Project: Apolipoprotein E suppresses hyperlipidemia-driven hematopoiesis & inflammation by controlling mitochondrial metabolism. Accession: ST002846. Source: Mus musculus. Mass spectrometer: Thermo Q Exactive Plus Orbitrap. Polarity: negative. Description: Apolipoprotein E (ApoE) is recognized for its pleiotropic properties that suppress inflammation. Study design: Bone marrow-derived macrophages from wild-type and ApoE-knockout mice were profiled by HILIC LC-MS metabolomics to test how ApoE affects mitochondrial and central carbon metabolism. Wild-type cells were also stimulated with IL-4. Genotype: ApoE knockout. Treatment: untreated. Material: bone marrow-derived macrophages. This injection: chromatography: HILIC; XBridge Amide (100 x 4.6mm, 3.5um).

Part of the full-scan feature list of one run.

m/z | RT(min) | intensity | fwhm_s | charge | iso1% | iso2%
154.0876 | 5.21 | 4.6e4 | 28 | - | - | -
79.0304 | 5.21 | 4.0e4 | 28 | - | - | -
319.0080 | 5.21 | 3.4e4 | 14 | - | - | -
204.0435 | 5.24 | 1.9e5 | 19 | - | - | -
205.0872 | 5.24 | 7.8e4 | 35 | - | - | -
150.0562 | 5.24 | 7.4e4 | 22 | - | - | -
121.9997 | 5.24 | 6.6e4 | 71 | - | - | -
225.1499 | 5.24 | 4.8e4 | 40 | - | - | -
413.1410 | 5.24 | 4.4e4 | 19 | - | - | -
224.0333 | 5.24 | 3.7e4 | 17 | - | - | -
225.0899 | 5.24 | 3.4e4 | 12 | - | - | -
135.0453 | 5.27 | 7.9e5 | 45 | 1 | 9 | -
267.0907 | 5.27 | 4.5e5 | 119 | - | - | -
277.0599 | 5.27 | 2.1e5 | 31 | - | - | -
253.1059 | 5.27 | 1.3e5 | 36 | - | - | -
418.0422 | 5.27 | 9.4e4 | 31 | - | - | -
269.0798 | 5.27 | 9.3e4 | 34 | - | - | -
119.0307 | 5.27 | 7.2e4 | 69 | - | - | -
171.0953 | 5.27 | 6.1e4 | 33 | - | - | -
279.0571 | 5.27 | 6.1e4 | 31 | - | - | -
206.0405 | 5.27 | 5.7e4 | 21 | - | - | -
130.0412 | 5.27 | 3.7e4 | 24 | - | - | -
129.0195 | 5.30 | 7.6e5 | 27 | 1 | 5 | -
111.0201 | 5.30 | 5.4e5 | 38 | - | - | -
303.0489 | 5.30 | 4.8e5 | 114 | 1 | 12 | -
391.2861 | 5.30 | 2.7e5 | 21 | 1 | 31 | -
245.1759 | 5.30 | 2.4e5 | 73 | - | - | -
221.0821 | 5.30 | 1.6e5 | 29 | - | - | -
257.1760 | 5.30 | 1.6e5 | 47 | - | - | -
285.0769 | 5.30 | 7.3e4 | 36 | - | - | -
327.0910 | 5.30 | 6.7e4 | 43 | - | - | -
267.7480 | 5.30 | 5.2e4 | 28 | - | - | -
309.1379 | 5.30 | 5.1e4 | 28 | - | - | -
113.0245 | 5.30 | 4.2e4 | 43 | - | - | -
172.0983 | 5.30 | 4.0e4 | 41 | - | - | -
279.0910 | 5.30 | 3.8e4 | 29 | - | - | -
160.0698 | 5.33 | 2.5e5 | 60 | - | - | -
451.3072 | 5.33 | 8.3e4 | 15 | - | - | -
249.9908 | 5.33 | 7.9e4 | 17 | - | - | -
171.1106 | 5.33 | 6.0e4 | 31 | - | - | -
273.2071 | 5.33 | 5.7e4 | 50 | - | - | -
153.0923 | 5.33 | 5.3e4 | 47 | - | - | -
301.2023 | 5.33 | 3.5e4 | 12 | - | - | -
166.0511 | 5.36 | 1.1e5 | 33 | - | - | -
247.9929 | 5.36 | 1.1e5 | 15 | - | - | -
266.1609 | 5.36 | 1.1e5 | 55 | - | - | -
259.7314 | 5.36 | 9.3e4 | 26 | - | - | -
155.1079 | 5.36 | 9.1e4 | 50 | - | - | -
215.7817 | 5.36 | 7.7e4 | 38 | - | - | -
255.0643 | 5.36 | 6.0e4 | 45 | - | - | -
267.9828 | 5.36 | 5.3e4 | 15 | - | - | -
379.1799 | 5.36 | 5.1e4 | 36 | - | - | -
351.1486 | 5.36 | 5.0e4 | 19 | - | - | -
287.1501 | 5.36 | 4.5e4 | 55 | - | - | -
114.9208 | 5.36 | 4.1e4 | 22 | - | - | -
244.1272 | 5.36 | 4.1e4 | 34 | - | - | -
269.2487 | 5.36 | 3.7e4 | 26 | - | - | -
216.1323 | 5.36 | 3.6e4 | 55 | - | - | -
180.8423 | 5.38 | 2.6e5 | 15 | - | - | -
178.8443 | 5.38 | 2.5e5 | 15 | - | - | -
140.0719 | 5.38 | 8.4e4 | 57 | - | - | -
191.0716 | 5.38 | 7.4e4 | 74 | - | - | -
266.9875 | 5.38 | 6.3e4 | 22 | - | - | -
160.0617 | 5.38 | 5.5e4 | 83 | - | - | -
269.9806 | 5.38 | 5.0e4 | 17 | - | - | -
289.1659 | 5.38 | 5.0e4 | 38 | - | - | -
97.0407 | 5.38 | 4.8e4 | 73 | - | - | -
199.0978 | 5.41 | 7.5e5 | 57 | 1 | 11 | -
254.8821 | 5.41 | 2.2e5 | 40 | - | - | -
188.1375 | 5.41 | 2.1e5 | 48 | - | - | -
224.7630 | 5.41 | 2.0e5 | 31 | - | - | -
257.7337 | 5.41 | 1.2e5 | 26 | - | - | -
213.7842 | 5.41 | 1.1e5 | 33 | - | - | -
239.0904 | 5.41 | 8.1e4 | 48 | - | - | -
169.0985 | 5.41 | 7.8e4 | 36 | - | - | -
268.9854 | 5.41 | 7.8e4 | 21 | - | - | -
188.0648 | 5.41 | 5.7e4 | 110 | - | - | -
314.7275 | 5.41 | 5.5e4 | 33 | - | - | -
268.0943 | 5.41 | 4.5e4 | 40 | - | - | -
255.7359 | 5.41 | 4.0e4 | 9 | - | - | -
321.0096 | 5.44 | 2.0e5 | 19 | - | - | -
323.0074 | 5.44 | 1.9e5 | 19 | - | - | -
163.8967 | 5.44 | 1.7e5 | 31 | - | - | -
60.0181 | 5.44 | 1.2e5 | 9 | - | - | -
220.7670 | 5.44 | 1.0e5 | 33 | - | - | -
582.3794 | 5.44 | 9.0e4 | 10 | - | - | -
176.9050 | 5.44 | 8.3e4 | 33 | - | - | -
226.7610 | 5.44 | 6.6e4 | 24 | - | - | -
113.0973 | 5.44 | 4.6e4 | 19 | - | - | -
154.8494 | 5.44 | 4.4e4 | 28 | - | - | -
146.0460 | 5.44 | 4.4e4 | 22 | - | - | -
363.1485 | 5.44 | 3.3e4 | 12 | - | - | -
222.7650 | 5.47 | 2.7e5 | 28 | - | - | -
85.0047 | 5.47 | 2.1e5 | 148 | - | - | -
268.7395 | 5.47 | 1.0e5 | 33 | - | - | -
142.0874 | 5.47 | 7.4e4 | 38 | - | - | -
211.7864 | 5.47 | 5.9e4 | 31 | - | - | -
303.6814 | 5.47 | 3.6e4 | 12 | - | - | -
178.8155 | 5.50 | 3.3e5 | 40 | - | - | -
165.8946 | 5.50 | 1.6e5 | 33 | - | - | -
